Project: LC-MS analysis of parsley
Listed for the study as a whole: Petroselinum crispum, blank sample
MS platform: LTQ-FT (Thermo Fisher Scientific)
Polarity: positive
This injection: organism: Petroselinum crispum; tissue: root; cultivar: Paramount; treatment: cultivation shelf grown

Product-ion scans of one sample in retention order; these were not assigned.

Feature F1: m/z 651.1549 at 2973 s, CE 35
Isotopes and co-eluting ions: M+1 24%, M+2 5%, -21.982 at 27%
271.0813: 100%, 403.2398: 3%, 433.1613: 6%, 475.1495: 3%,
519.1689: 64%, 565.2238: 5%

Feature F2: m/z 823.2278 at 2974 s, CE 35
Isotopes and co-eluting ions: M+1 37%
271.0918: 67%, 433.1761: 8%, 475.2110: 2%, 519.1591: 100%,
575.3780: 7%, 805.2552: 3%

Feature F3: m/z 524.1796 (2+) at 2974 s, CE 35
179.0037: 6%, 308.1500: 15%, 377.2025: 3%, 386.3352: 3%,
395.2241: 4%, 408.2053: 9%, 413.2776: 3%, 422.2357: 6%,
441.7988: 11%, 450.8260: 100%, 459.7682: 89%, 486.8477: 19%,
515.2289: 14%, 515.8593: 3%, 593.2732: 7%, 722.5062: 5%,
740.4064: 15%, 742.1796: 3%

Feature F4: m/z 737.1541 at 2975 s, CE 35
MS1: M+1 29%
271.0557: 100%, 433.1791: 3%, 475.2432: 3%, 489.3069: 4%,
519.1655: 44%, 605.2521: 8%, 651.1993: 8%

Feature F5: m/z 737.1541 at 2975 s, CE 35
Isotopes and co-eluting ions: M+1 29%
271.1257: 100%, 272.1294: 9%, 433.1764: 3%, 489.2220: 5%,
519.1718: 49%, 520.2123: 7%, 605.1719: 9%, 651.1738: 9%,
719.2076: 2%

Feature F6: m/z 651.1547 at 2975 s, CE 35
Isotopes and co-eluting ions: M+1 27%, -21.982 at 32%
271.1315: 100%, 403.2350: 3%, 433.2008: 6%, 475.1827: 4%,
519.2079: 62%, 565.2034: 4%

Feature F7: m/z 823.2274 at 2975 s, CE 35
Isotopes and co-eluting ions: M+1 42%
271.0918: 66%, 433.1979: 8%, 475.2239: 2%, 519.2114: 100%,
557.1933: 2%, 575.2668: 6%, 805.2556: 3%

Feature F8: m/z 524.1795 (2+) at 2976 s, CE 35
178.9396: 5%, 308.1227: 15%, 395.2180: 6%, 399.1483: 3%,
408.2051: 13%, 413.3685: 6%, 422.2101: 7%, 441.8668: 13%,
450.7937: 98%, 459.7648: 100%, 477.8740: 3%, 486.7588: 24%,
515.3989: 14%, 593.4128: 8%, 722.4017: 5%, 740.3121: 15%,
742.3325: 3%, 771.2465: 3%

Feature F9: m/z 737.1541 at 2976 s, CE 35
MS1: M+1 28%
271.0767: 100%, 433.2169: 3%, 489.1502: 4%, 519.1671: 42%,
605.2687: 12%, 651.2297: 7%, 719.2767: 2%

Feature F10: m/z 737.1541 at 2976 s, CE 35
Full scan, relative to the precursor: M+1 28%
271.1316: 100%, 272.1794: 11%, 433.1229: 4%, 489.1992: 4%,
519.1895: 42%, 520.2951: 7%, 605.1740: 15%, 606.2106: 3%,
651.1868: 9%, 652.2833: 2%

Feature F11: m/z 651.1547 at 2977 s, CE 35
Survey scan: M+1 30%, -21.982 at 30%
271.0703: 100%, 403.2197: 3%, 433.1014: 6%, 475.3125: 4%,
519.1903: 62%, 565.1999: 5%

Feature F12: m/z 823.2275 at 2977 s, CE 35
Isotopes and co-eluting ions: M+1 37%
271.0639: 68%, 433.1966: 7%, 475.2968: 3%, 519.1885: 100%,
557.3692: 2%, 575.2863: 9%, 805.3769: 3%

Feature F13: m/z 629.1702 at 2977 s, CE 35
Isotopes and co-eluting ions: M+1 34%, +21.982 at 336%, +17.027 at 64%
234.1882: 19%, 363.3284: 100%, 380.2372: 25%, 436.9399: 32%,
453.3191: 19%, 467.3915: 75%, 499.4841: 19%, 507.3998: 19%,
537.0220: 15%, 540.1396: 16%, 555.4922: 13%, 566.3894: 11%,
567.3156: 12%, 577.8726: 14%, 585.6036: 11%, 610.4224: 72%,
611.4567: 65%, 616.6286: 20%

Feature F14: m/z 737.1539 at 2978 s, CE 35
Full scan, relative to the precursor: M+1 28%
271.1265: 100%, 433.1231: 4%, 489.2025: 2%, 519.1933: 38%,
605.2748: 23%, 651.2460: 8%

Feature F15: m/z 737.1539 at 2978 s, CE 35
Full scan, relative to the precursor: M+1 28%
271.1357: 100%, 272.1927: 7%, 433.1330: 3%, 475.1884: 2%,
489.2625: 3%, 519.1672: 39%, 520.2981: 5%, 605.2264: 22%,
606.2055: 3%, 651.2265: 8%

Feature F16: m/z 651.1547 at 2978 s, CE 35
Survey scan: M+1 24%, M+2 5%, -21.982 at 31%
271.1042: 100%, 403.2073: 3%, 433.2695: 6%, 475.2153: 3%,
519.1786: 66%, 565.2187: 7%

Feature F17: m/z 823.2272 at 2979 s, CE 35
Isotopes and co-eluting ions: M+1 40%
271.1078: 76%, 433.1854: 9%, 475.2318: 3%, 519.1770: 100%,
520.2042: 3%, 575.2797: 8%, 805.2525: 3%

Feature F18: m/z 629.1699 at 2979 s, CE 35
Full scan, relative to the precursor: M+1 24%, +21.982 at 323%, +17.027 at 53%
234.1980: 14%, 240.1355: 14%, 257.1700: 17%, 363.3511: 100%,
380.3816: 18%, 411.4807: 19%, 421.3752: 11%, 436.6589: 14%,
466.4785: 13%, 467.2542: 24%, 481.7812: 11%, 493.1835: 12%,
499.1974: 16%, 537.4945: 17%, 575.2150: 17%, 584.9968: 15%,
610.4222: 56%, 611.2598: 59%

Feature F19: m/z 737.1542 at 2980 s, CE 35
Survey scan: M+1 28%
271.1122: 100%, 433.1836: 4%, 489.2474: 2%, 519.2640: 34%,
605.2985: 30%, 651.2652: 6%

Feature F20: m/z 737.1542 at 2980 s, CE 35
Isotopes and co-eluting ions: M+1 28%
271.1242: 100%, 272.1261: 13%, 433.1426: 3%, 489.2101: 4%,
519.2169: 38%, 520.2606: 9%, 605.2266: 30%, 606.2638: 7%,
651.2026: 8%, 652.2115: 2%

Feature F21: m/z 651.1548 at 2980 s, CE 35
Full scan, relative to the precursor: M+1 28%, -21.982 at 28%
271.1050: 100%, 403.2515: 2%, 433.1487: 6%, 454.1040: 4%,
475.2822: 4%, 519.1697: 61%, 565.1850: 4%

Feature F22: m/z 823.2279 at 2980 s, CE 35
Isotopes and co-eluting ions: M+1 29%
271.1448: 70%, 313.1626: 3%, 433.2385: 7%, 475.2954: 2%,
519.1511: 100%, 520.2003: 3%, 575.3587: 10%

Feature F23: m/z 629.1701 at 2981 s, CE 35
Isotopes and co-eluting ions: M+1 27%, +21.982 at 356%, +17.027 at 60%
234.2089: 11%, 257.0774: 9%, 303.2859: 8%, 312.8682: 6%,
363.3743: 100%, 380.3970: 6%, 381.2110: 5%, 395.9567: 5%,
467.3724: 19%, 476.5833: 6%, 507.3810: 10%, 562.6947: 6%,
574.5433: 6%, 579.3622: 8%, 586.4047: 10%, 610.2385: 20%,
611.3106: 46%, 612.2900: 8%

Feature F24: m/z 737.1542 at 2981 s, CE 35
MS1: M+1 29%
271.0886: 100%, 433.2128: 3%, 475.2425: 2%, 489.1959: 2%,
519.2004: 33%, 605.2611: 37%, 651.2010: 9%

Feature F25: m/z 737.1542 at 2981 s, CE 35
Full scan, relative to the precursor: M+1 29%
271.1172: 100%, 272.1239: 9%, 433.2283: 3%, 489.2668: 3%,
519.1672: 35%, 520.2191: 5%, 605.2285: 41%, 606.2062: 7%,
651.2064: 8%

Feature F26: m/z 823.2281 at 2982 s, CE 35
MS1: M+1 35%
271.0955: 68%, 313.1162: 2%, 433.2289: 7%, 475.2499: 2%,
519.1996: 100%, 520.1937: 3%, 575.2447: 9%, 805.3519: 3%

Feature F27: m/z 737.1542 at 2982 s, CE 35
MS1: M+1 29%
271.0908: 100%, 272.1041: 82%, 273.1877: 14%, 433.1567: 3%,
434.1153: 3%, 476.3113: 3%, 490.1960: 4%, 519.1881: 18%,
520.2062: 46%, 521.1919: 10%, 562.3682: 2%, 605.2158: 15%,
606.2264: 56%, 607.2890: 17%, 651.3017: 2%, 652.1900: 10%,
653.2703: 3%, 720.1631: 3%

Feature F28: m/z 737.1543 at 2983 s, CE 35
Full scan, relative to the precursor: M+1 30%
271.1058: 100%, 433.2039: 3%, 475.2114: 2%, 489.2919: 3%,
519.1859: 33%, 605.2022: 50%, 651.2238: 7%

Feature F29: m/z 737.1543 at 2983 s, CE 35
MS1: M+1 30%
271.0862: 100%, 272.1932: 6%, 433.1014: 3%, 475.1852: 2%,
489.2114: 2%, 519.1845: 33%, 520.1938: 3%, 605.2104: 51%,
606.2734: 5%, 651.1852: 7%

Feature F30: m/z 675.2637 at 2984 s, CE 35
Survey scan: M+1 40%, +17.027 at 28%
267.7268: 28%, 271.0963: 94%, 313.1043: 21%, 355.3101: 70%,
427.0433: 22%, 481.4460: 86%, 483.4980: 36%, 491.3102: 32%,
510.9556: 24%, 525.4201: 63%, 556.4803: 31%, 571.5511: 37%,
572.5657: 29%, 589.3857: 34%, 603.5276: 25%, 630.2993: 100%,
631.1978: 24%, 657.3930: 78%

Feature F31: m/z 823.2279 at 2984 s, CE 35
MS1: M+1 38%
271.0958: 77%, 272.1165: 2%, 433.2269: 9%, 475.2668: 2%,
519.1855: 100%, 520.1992: 5%, 575.2785: 9%, 804.3376: 3%,
805.3259: 4%

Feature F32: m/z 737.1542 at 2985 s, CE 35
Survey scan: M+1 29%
271.0669: 100%, 433.1501: 3%, 519.1946: 26%, 605.2042: 53%,
651.2719: 4%

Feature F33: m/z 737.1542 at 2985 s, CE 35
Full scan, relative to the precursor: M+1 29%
271.0931: 100%, 272.1347: 11%, 433.1202: 3%, 489.2849: 2%,
519.2254: 28%, 520.2788: 5%, 605.1985: 59%, 606.2001: 10%,
651.1470: 8%

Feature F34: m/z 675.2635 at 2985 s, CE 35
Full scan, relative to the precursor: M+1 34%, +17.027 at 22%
271.1404: 34%, 349.1144: 23%, 367.3927: 20%, 429.3854: 21%,
442.5222: 20%, 453.8514: 35%, 471.5072: 33%, 499.1998: 23%,
529.4880: 17%, 530.5239: 22%, 543.4948: 23%, 589.4025: 36%,
598.4921: 19%, 613.4355: 21%, 629.3957: 35%, 631.2785: 20%,
657.5638: 100%, 658.6456: 37%

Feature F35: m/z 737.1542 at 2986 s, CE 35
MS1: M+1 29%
271.0840: 100%, 272.1252: 80%, 273.2069: 6%, 404.2886: 2%,
434.1635: 3%, 490.2345: 3%, 519.2268: 16%, 520.2159: 38%,
521.2839: 5%, 562.3129: 4%, 588.2910: 2%, 605.3174: 21%,
606.2457: 92%, 607.2438: 12%, 651.2564: 2%, 652.2108: 13%,
694.2735: 2%, 720.2285: 3%

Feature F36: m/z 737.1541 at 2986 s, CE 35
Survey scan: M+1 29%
271.1114: 100%, 489.2681: 2%, 519.1890: 26%, 561.2817: 2%,
605.1906: 66%, 651.1395: 7%

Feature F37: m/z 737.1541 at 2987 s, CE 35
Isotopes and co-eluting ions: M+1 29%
271.1103: 100%, 272.1971: 7%, 433.1556: 2%, 489.2217: 2%,
519.1591: 27%, 520.3281: 3%, 561.2221: 2%, 605.2153: 70%,
606.1937: 8%, 651.1750: 7%

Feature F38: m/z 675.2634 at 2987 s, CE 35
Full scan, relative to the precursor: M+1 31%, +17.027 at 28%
234.1730: 78%, 336.9263: 100%, 405.3468: 34%, 427.3410: 42%,
446.1817: 32%, 452.1924: 35%, 454.3215: 58%, 499.3978: 52%,
543.4661: 51%, 559.5827: 72%, 569.0110: 43%, 589.3153: 42%,
629.8414: 41%, 631.2780: 55%, 645.0723: 58%, 647.1495: 42%,
656.2066: 81%, 657.2818: 36%

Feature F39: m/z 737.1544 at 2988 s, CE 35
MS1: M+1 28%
271.1187: 100%, 519.3112: 27%, 561.1858: 3%, 604.7294: 4%,
605.3310: 71%, 651.2590: 6%

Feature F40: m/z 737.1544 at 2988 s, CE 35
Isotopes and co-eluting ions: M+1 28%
271.1185: 100%, 272.2041: 8%, 403.1401: 2%, 489.3140: 2%,
519.2021: 28%, 520.2791: 4%, 561.1980: 3%, 605.2191: 77%,
606.2697: 12%, 651.1819: 6%

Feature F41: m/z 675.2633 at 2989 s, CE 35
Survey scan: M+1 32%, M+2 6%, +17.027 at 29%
234.1119: 15%, 271.1133: 15%, 406.2473: 21%, 433.3116: 12%,
477.3062: 19%, 481.4387: 21%, 507.3486: 14%, 527.6462: 24%,
550.4440: 13%, 595.1129: 27%, 613.1799: 15%, 615.3041: 13%,
630.3329: 13%, 631.3953: 21%, 639.7514: 13%, 647.4127: 35%,
656.5674: 100%, 657.5695: 52%

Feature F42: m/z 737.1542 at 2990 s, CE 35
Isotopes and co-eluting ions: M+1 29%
271.0897: 100%, 403.2668: 3%, 519.2732: 23%, 561.2037: 5%,
587.2118: 2%, 605.1652: 89%, 651.2150: 7%

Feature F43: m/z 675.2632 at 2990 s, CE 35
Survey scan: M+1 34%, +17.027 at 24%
253.1272: 10%, 344.3889: 9%, 369.3025: 12%, 445.2097: 12%,
457.1293: 11%, 477.5334: 11%, 498.8555: 11%, 529.5972: 16%,
531.6209: 10%, 545.4814: 19%, 551.5857: 13%, 601.8456: 9%,
630.4450: 20%, 631.4027: 14%, 647.4767: 59%, 653.4536: 28%,
656.4124: 100%, 657.5156: 69%

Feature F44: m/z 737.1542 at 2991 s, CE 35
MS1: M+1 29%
271.1218: 100%, 272.1763: 4%, 403.2588: 3%, 519.1937: 24%,
520.2783: 2%, 561.2704: 3%, 605.2399: 97%, 606.2534: 7%,
651.1789: 7%

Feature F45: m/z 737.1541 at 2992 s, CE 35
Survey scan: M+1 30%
271.0908: 100%, 519.1972: 22%, 561.2401: 3%, 587.1181: 2%,
605.2211: 92%, 651.1983: 6%

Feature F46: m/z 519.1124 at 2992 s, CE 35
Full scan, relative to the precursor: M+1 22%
271.0980: 100%, 433.1960: 23%, 475.2026: 4%, 501.1387: 3%

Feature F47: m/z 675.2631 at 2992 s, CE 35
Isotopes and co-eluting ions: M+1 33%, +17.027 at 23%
355.1435: 23%, 363.2428: 20%, 397.0647: 16%, 442.2897: 26%,
497.5851: 19%, 499.1943: 36%, 512.9133: 22%, 527.4499: 33%,
538.8958: 38%, 545.5764: 52%, 561.3331: 18%, 630.7416: 19%,
631.5635: 31%, 638.5840: 18%, 644.3952: 28%, 655.9414: 49%,
656.7756: 71%, 657.6376: 100%

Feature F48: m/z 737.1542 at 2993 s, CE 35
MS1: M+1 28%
271.0867: 92%, 403.2823: 2%, 519.1641: 20%, 561.2161: 3%,
605.2093: 100%, 651.2006: 6%, 719.2851: 2%

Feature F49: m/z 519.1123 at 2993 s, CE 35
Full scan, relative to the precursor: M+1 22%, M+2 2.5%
271.0872: 100%, 433.1327: 23%, 475.1461: 3%, 501.2037: 3%

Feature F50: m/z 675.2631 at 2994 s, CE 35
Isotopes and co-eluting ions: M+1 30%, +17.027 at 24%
449.0209: 12%, 527.4121: 52%, 528.5744: 20%, 543.3017: 13%,
545.4348: 33%, 546.2980: 36%, 586.3007: 16%, 610.2530: 24%,
613.1093: 14%, 615.0511: 14%, 625.4889: 15%, 631.5266: 15%,
638.4465: 18%, 643.8093: 13%, 647.5136: 14%, 656.3361: 100%,
657.4960: 39%, 662.4894: 33%

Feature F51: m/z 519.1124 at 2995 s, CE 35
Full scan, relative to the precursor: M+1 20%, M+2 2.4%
271.0898: 100%, 433.0875: 23%, 475.1824: 4%, 501.2163: 3%

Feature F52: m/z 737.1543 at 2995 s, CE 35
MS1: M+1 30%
271.0949: 80%, 403.2574: 3%, 519.2715: 19%, 561.2490: 5%,
605.2178: 100%, 651.1961: 4%, 719.2530: 2%

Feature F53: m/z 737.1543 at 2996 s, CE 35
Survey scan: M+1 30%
271.1186: 84%, 272.1887: 7%, 403.1719: 2%, 519.1698: 17%,
520.2925: 2%, 561.1926: 5%, 605.2028: 100%, 606.2256: 17%,
651.1459: 6%

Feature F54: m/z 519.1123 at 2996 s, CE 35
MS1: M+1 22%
271.0992: 100%, 433.1187: 21%, 475.2475: 4%, 501.1797: 3%

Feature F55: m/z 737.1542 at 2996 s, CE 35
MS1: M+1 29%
271.0668: 71%, 403.2091: 2%, 519.1387: 14%, 561.2968: 5%,
605.1980: 100%, 651.1522: 4%

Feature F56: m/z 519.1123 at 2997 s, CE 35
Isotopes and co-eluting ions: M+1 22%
271.1120: 100%, 272.0874: 23%, 433.1229: 23%, 434.1597: 9%,
475.1956: 4%, 501.2178: 2%

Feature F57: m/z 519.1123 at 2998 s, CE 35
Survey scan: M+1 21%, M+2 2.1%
271.0903: 100%, 433.1865: 23%, 475.2365: 3%, 501.3010: 2%

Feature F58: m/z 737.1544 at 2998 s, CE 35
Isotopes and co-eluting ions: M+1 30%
271.0776: 73%, 403.2166: 3%, 519.1695: 16%, 561.2739: 6%,
605.1901: 100%, 651.1760: 4%

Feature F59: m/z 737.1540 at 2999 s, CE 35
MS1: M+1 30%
271.0829: 73%, 519.2545: 14%, 561.1658: 5%, 605.2082: 100%,
651.1610: 5%

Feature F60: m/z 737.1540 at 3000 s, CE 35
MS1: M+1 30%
271.1156: 65%, 272.1864: 5%, 519.2068: 13%, 561.2154: 5%,
605.2075: 100%, 606.2864: 12%, 651.1685: 5%

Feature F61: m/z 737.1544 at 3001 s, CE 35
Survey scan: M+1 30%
271.1201: 66%, 403.2524: 2%, 519.2617: 13%, 561.2817: 4%,
605.2264: 100%, 651.2413: 4%

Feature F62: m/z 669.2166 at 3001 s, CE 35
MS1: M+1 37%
307.9367: 33%, 339.1721: 40%, 357.0993: 100%, 401.3005: 13%,
410.9866: 15%, 421.3107: 13%, 461.0415: 12%, 486.8601: 14%,
501.3723: 18%, 505.5521: 40%, 512.8373: 20%, 538.9534: 17%,
607.5410: 15%, 624.6601: 17%, 625.4485: 19%, 650.7323: 81%,
651.5025: 38%, 659.9509: 15%

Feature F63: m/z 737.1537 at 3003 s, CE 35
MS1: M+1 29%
271.0969: 66%, 403.1655: 2%, 519.2296: 14%, 561.2147: 5%,
605.1808: 100%, 651.1527: 5%

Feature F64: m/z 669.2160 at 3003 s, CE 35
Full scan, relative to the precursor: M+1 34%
339.3237: 23%, 357.0742: 63%, 482.8183: 11%, 489.2661: 15%,
493.4324: 17%, 499.6989: 12%, 501.4963: 20%, 522.5192: 23%,
536.7105: 15%, 538.9385: 12%, 540.3434: 24%, 543.0033: 12%,
606.2215: 17%, 607.6646: 20%, 609.5621: 12%, 625.4718: 94%,
650.9075: 100%, 651.5662: 64%

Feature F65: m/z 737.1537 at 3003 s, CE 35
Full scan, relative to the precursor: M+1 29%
271.1198: 62%, 272.1165: 7%, 403.2352: 2%, 519.1722: 11%,
561.1769: 5%, 605.2188: 100%, 606.2137: 17%, 651.1494: 5%

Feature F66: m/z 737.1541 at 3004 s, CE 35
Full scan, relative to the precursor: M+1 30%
271.0878: 62%, 403.1069: 3%, 519.2292: 12%, 561.2554: 5%,
605.1910: 100%, 651.2545: 5%

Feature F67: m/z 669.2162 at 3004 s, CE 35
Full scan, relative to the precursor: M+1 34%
339.2521: 44%, 345.3210: 13%, 357.1298: 75%, 382.3809: 16%,
441.1989: 14%, 471.5304: 28%, 491.5101: 15%, 534.3233: 24%,
540.3972: 24%, 567.2160: 16%, 606.3892: 45%, 607.5255: 20%,
611.6116: 13%, 615.4489: 22%, 625.3981: 40%, 633.1602: 23%,
650.8278: 100%, 651.6232: 25%

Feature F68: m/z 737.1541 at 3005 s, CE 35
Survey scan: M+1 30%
271.1052: 59%, 272.1550: 5%, 403.2332: 2%, 519.1915: 11%,
561.1817: 5%, 605.1761: 100%, 606.2802: 16%, 651.1713: 5%

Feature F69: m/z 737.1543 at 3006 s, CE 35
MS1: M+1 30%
271.1006: 62%, 519.2266: 11%, 561.2764: 6%, 605.2167: 100%,
651.1805: 4%

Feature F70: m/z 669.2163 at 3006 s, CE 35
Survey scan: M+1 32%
311.2435: 23%, 321.1151: 32%, 357.0623: 39%, 489.2485: 49%,
493.2217: 22%, 515.5578: 34%, 540.2978: 26%, 583.1334: 29%,
594.2719: 22%, 595.9406: 33%, 606.4382: 48%, 607.5442: 25%,
624.7114: 23%, 625.5918: 28%, 636.4560: 34%, 637.6548: 22%,
650.6016: 66%, 651.3834: 100%

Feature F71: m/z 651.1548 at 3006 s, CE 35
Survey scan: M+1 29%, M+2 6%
271.1316: 100%, 433.1964: 6%, 475.2571: 2%, 519.1829: 61%,
565.2517: 4%

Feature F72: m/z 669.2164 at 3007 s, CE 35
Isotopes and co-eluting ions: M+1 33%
344.6878: 22%, 357.1749: 62%, 395.4730: 21%, 415.3227: 25%,
443.4268: 22%, 512.9616: 26%, 526.3990: 19%, 561.8817: 52%,
593.4152: 33%, 594.0390: 25%, 594.9895: 21%, 607.3249: 34%,
608.3256: 18%, 625.3738: 26%, 636.3755: 18%, 650.3277: 47%,
651.5549: 100%, 652.4553: 20%

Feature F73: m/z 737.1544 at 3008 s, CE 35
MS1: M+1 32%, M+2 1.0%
271.1710: 62%, 403.2678: 3%, 519.1483: 11%, 561.2020: 4%,
605.1850: 100%, 651.1667: 4%

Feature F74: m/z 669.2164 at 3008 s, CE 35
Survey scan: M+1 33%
319.2599: 17%, 339.2579: 16%, 352.2255: 15%, 364.1609: 21%,
419.8607: 15%, 489.2534: 20%, 515.1650: 16%, 522.2689: 28%,
523.4500: 17%, 540.4341: 21%, 541.2708: 36%, 572.3121: 27%,
607.1886: 27%, 608.5508: 23%, 625.9330: 36%, 626.6169: 17%,
651.6050: 100%, 652.3973: 36%
